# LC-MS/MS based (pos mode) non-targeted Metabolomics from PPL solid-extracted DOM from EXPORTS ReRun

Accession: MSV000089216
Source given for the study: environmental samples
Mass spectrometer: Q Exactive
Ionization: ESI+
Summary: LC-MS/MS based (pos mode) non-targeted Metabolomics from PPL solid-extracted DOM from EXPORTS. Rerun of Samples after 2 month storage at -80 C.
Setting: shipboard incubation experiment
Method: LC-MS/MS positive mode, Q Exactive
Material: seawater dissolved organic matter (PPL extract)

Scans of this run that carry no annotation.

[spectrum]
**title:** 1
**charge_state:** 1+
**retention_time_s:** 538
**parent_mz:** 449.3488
m/z  int
57.0706  12.3
74.0971  100.0
293.1850  3.9
302.1848  7.8
376.2594  90.5

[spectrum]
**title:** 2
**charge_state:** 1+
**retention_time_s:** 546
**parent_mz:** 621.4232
m/z  int
74.0970  100.0
147.1857  9.4
183.1625  45.7
185.1592  12.0
546.8622  3.2

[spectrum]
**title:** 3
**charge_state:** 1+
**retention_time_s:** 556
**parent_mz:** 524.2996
m/z  int
57.0707  10.7
66.0657  3.3
74.0971  100.0
105.0338  4.0
202.9673  3.3
220.1784  11.7

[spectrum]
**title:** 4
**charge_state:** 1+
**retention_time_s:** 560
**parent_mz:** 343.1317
m/z  int
55.0546  4.7
67.0548  7.3
74.0967  4.8
81.0706  4.3
91.0896  3.9
93.0707  4.1
95.0165  6.3
95.0496  5.0
95.0862  11.1
109.0650  6.7
119.0859  7.5
133.1015  5.5
141.0918  4.5
157.1011  6.0
169.1867  4.4
173.0967  6.1
173.1330  5.2
183.1152  4.2
195.1163  6.5
199.1119  6.8
240.2318  6.2
279.1761  4.6
283.1707  6.3
303.3342  10.2
325.1807  7.1
343.1303  100.0

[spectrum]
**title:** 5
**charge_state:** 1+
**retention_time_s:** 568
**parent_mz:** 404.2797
m/z  int
57.0706  10.8
74.0971  100.0
75.1003  5.0
88.0896  3.2
140.0380  7.1
218.2609  13.9
303.3340  4.4
376.1707  20.3
399.1873  13.6

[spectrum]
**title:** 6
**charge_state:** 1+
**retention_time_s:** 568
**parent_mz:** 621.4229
m/z  int
74.0971  100.0
81.0712  4.6
120.0351  4.6
147.1862  5.8
159.0246  4.4
183.1624  49.2
185.1590  14.8
225.0560  6.8
238.7983  5.1

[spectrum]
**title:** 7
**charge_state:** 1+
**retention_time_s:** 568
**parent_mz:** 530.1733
m/z  int
57.0707  10.7
58.9068  3.8
73.0474  38.1
74.0971  100.0
91.0580  50.6
114.0738  4.0
182.2090  3.1
184.0736  4.7
326.9659  3.8
344.9766  81.4
415.0349  19.8
441.1312  3.4
530.1721  89.1

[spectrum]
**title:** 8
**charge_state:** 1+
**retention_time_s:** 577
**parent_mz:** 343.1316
m/z  int
55.0549  3.5
62.0014  3.4
67.0549  3.5
74.0971  4.6
79.0547  4.3
81.0706  6.7
83.0867  3.5
95.0166  5.0
95.0862  9.9
105.0702  6.1
107.0856  7.3
109.1016  5.0
119.0857  7.1
121.0651  3.4
121.1015  8.7
125.8983  3.7
136.0883  3.6
159.1164  5.0
183.1169  6.0
187.1128  5.4
220.8246  13.4
255.1738  3.8
269.1537  5.5
343.1318  100.0

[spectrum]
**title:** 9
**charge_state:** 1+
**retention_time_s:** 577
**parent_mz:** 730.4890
m/z  int
57.0708  5.4
74.0970  100.0
147.1859  10.1
183.1624  62.7
185.1591  11.6
221.7936  4.8
292.2292  4.1
294.2271  3.3
403.2919  3.1

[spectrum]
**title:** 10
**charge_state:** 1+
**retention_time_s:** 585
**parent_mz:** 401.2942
m/z  int
57.0706  5.3
63.9978  3.5
74.0970  100.0
80.9483  10.5
93.0704  4.4
109.1012  3.6
121.1018  3.3
135.0811  4.0
147.1854  3.3
183.1613  7.0
185.0961  3.0
253.1637  3.6
343.1317  39.2

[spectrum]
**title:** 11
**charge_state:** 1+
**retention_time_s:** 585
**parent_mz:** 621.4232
m/z  int
57.0706  3.1
74.0971  100.0
147.1866  5.7
183.1622  39.9
185.1589  11.7
222.1135  7.3

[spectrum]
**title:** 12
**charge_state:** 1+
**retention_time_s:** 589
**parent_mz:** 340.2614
m/z  int
57.0707  12.4
74.0970  100.0
98.9847  36.3
155.0465  4.7
217.8982  3.6
217.9240  12.8
